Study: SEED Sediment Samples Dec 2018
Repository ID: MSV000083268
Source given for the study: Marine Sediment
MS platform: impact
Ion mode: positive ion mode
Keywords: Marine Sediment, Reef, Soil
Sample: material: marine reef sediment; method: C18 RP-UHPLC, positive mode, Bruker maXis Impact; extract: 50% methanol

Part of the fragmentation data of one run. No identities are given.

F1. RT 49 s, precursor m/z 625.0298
393.9709 [3]; 455.9882 [2]; 475.9941 [3]; 477.9904 [4]; 540.0068 [11]; 558.0175 [4]; 622.0291 [100]; 623.0323 [18]

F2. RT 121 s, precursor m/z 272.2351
83.0863 [11]; 100.1120 [100]; 101.1136 [5]; 209.1655 [38]; 210.1693 [5]; 227.1756 [48]; 228.1811 [7]

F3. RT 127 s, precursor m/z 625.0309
393.9712 [2]; 475.9948 [2]; 477.9904 [4]; 540.0070 [11]; 558.0170 [4]; 622.0291 [100]; 623.0319 [17]

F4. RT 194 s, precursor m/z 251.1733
100.9908 [42]; 117.0369 [6]; 119.0010 [23]; 126.0433 [7]; 133.0146 [4]; 139.0511 [31]; 145.0172 [91]; 148.0551 [10]; 152.0590 [7]; 161.0643 [61]; 163.0273 [63]; 171.0319 [7]; 174.0716 [7]; 181.0383 [21]; 183.0794 [25]; 187.0288 [10]; 189.0434 [100]; 190.0500 [7]; 203.0588 [5]; 205.0908 [31]; 207.0543 [70]; 227.1029 [29]; 231.0542 [9]; 233.0701 [59]; 234.0726 [14]; 249.1188 [30]

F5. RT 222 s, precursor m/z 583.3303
558.0223 [4]; 583.3316 [100]

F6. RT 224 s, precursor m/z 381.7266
89.0607 [100]; 133.0822 [58]; 157.0827 [40]; 177.1129 [48]; 337.1681 [42]

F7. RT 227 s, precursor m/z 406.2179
89.0609 [5]; 90.0654 [2]; 133.0849 [6]; 177.1119 [2]; 189.0416 [2]; 207.0583 [2]; 233.0685 [4]; 243.1228 [1]; 277.0992 [1]; 303.1142 [1]; 381.1897 [1]; 391.2007 [1]; 403.2111 [4]; 403.7103 [5]; 406.2171 [100]

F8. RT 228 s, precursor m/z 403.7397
89.0587 [100]; 133.0862 [47]; 233.0722 [62]; 321.1183 [42]; 381.1986 [51]

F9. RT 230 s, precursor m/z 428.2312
89.0608 [10]; 133.0852 [7]; 144.0759 [3]; 145.0184 [3]; 166.0896 [2]; 177.1129 [5]; 221.1369 [2]; 233.0680 [3]; 251.0756 [2]; 277.0973 [4]; 359.2310 [2]; 409.1761 [2]; 425.2220 [8]; 425.7239 [5]; 428.2308 [100]

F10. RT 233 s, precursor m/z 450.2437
89.0597 [5]; 133.0869 [5]; 134.0889 [1]; 144.0743 [1]; 177.1115 [2]; 207.0526 [2]; 233.0736 [2]; 240.1123 [2]; 347.1622 [1]; 447.2331 [6]; 447.7325 [3]; 450.2433 [100]

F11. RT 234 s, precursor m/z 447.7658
89.0614 [87]; 133.0888 [100]; 177.1106 [52]; 189.0412 [64]; 218.0976 [47]; 233.0736 [52]

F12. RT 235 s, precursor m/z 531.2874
87.0439 [3]; 89.0611 [2]; 103.0778 [2]; 133.0830 [2]; 177.1075 [1]; 187.0970 [2]; 233.0707 [1]; 251.0837 [1]; 261.1269 [2]; 393.2059 [3]; 437.2371 [3]; 493.2682 [2]; 525.2978 [2]; 528.2827 [8]; 528.7802 [5]; 529.3038 [2]; 531.2874 [100]

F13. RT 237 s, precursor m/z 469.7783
89.0608 [41]; 133.0861 [100]; 277.1019 [30]

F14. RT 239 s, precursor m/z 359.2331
100.1107 [2]; 113.0603 [2]; 166.1578 [4]; 182.1541 [2]; 209.1656 [3]; 219.1316 [2]; 237.1431 [11]; 238.1450 [3]; 243.1429 [2]; 246.1507 [5]; 270.1764 [2]; 282.0769 [2]; 287.1935 [3]; 287.6871 [3]; 292.2383 [2]; 295.7045 [3]; 296.2020 [3]; 299.1871 [2]; 300.1882 [3]; 300.6992 [3]; 308.1276 [2]; 309.7008 [4]; 323.2114 [5]; 324.2092 [2]; 327.7135 [2]; 332.2179 [11]; 332.7202 [5]; 341.2216 [26]; 341.7236 [9]; 342.2248 [3]; 350.2262 [55]; 350.7273 [24]; 351.2327 [2]; 352.2218 [4]; 359.2328 [100]

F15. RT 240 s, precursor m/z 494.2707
177.1156 [4]; 491.2619 [5]; 491.7674 [3]; 494.2697 [100]

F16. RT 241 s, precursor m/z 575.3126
133.0851 [6]; 513.2481 [4]; 572.3043 [14]; 573.3058 [7]; 575.3137 [100]

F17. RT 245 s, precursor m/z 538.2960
89.0589 [4]; 133.0847 [2]; 264.9472 [2]; 308.9727 [3]; 535.2857 [2]; 538.2962 [100]

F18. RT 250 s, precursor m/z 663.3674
89.0600 [3]; 133.0853 [4]; 622.0250 [9]; 660.3541 [6]; 660.8660 [4]; 661.3635 [4]; 663.3649 [100]

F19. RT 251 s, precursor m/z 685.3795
89.0596 [5]; 133.0837 [3]; 166.0878 [2]; 437.2441 [2]; 525.2919 [4]; 569.3188 [2]; 613.3307 [2]; 682.3738 [6]; 683.3763 [3]; 685.3765 [100]

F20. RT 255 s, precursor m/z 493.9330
89.0586 [8]; 121.0991 [6]; 491.2837 [100]; 491.9307 [5]; 492.2841 [37]; 493.9317 [21]

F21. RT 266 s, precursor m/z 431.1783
124.9372 [14]; 185.1146 [4]; 287.0631 [13]; 288.0668 [1]; 425.1604 [1]; 429.1539 [1]; 431.1780 [100]

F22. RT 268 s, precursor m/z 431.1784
124.9373 [15]; 185.1149 [5]; 287.0631 [12]; 288.0668 [1]; 431.1782 [100]

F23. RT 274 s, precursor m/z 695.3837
694.3656 [4]; 695.3823 [100]

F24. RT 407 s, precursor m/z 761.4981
140.0678 [5]; 158.9633 [4]; 226.9516 [9]; 761.5029 [100]

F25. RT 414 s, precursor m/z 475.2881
128.9530 [1]; 200.9568 [1]; 227.2005 [15]; 228.2033 [5]; 472.2820 [1]; 473.3482 [3]; 475.2876 [100]

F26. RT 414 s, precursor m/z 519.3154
227.2007 [7]; 517.3703 [11]; 519.3156 [100]

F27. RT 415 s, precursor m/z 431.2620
152.0621 [5]; 158.9632 [6]; 161.0657 [4]; 227.2015 [26]; 228.1995 [6]; 428.2486 [4]; 429.3192 [14]; 431.2618 [100]

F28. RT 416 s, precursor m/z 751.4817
751.4820 [100]

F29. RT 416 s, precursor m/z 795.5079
795.5082 [100]

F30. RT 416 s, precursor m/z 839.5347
226.9517 [1]; 227.2001 [1]; 707.4542 [5]; 708.4592 [1]; 839.5361 [100]

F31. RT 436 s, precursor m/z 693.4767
158.9636 [4]; 216.9217 [6]; 226.9504 [7]; 352.9014 [4]; 437.1921 [11]; 693.4756 [100]

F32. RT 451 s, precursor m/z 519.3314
200.9518 [3]; 519.3323 [100]

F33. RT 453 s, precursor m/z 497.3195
90.9746 [6]; 158.9654 [4]; 497.3203 [100]

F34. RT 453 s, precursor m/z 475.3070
158.9618 [2]; 200.9547 [2]; 475.3049 [100]

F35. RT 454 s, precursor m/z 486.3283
90.9772 [8]; 91.0533 [14]; 111.0771 [6]; 127.0762 [14]; 133.1011 [100]; 134.1041 [13]; 149.0951 [28]; 153.0891 [13]; 158.9643 [8]; 171.0996 [7]; 189.1133 [5]; 226.9527 [6]; 265.0815 [10]

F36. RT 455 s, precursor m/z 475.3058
475.3059 [100]; 475.8055 [49]

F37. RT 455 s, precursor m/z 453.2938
90.9761 [2]; 103.0761 [3]; 453.2935 [100]

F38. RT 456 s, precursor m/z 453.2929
451.2244 [11]; 453.2932 [100]

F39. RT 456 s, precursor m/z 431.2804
90.9766 [8]; 158.9651 [14]; 226.9509 [5]; 311.2948 [4]; 431.2784 [100]

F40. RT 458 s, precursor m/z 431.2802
90.9775 [58]; 158.9626 [87]; 311.2899 [37]; 312.2918 [23]; 431.2813 [100]
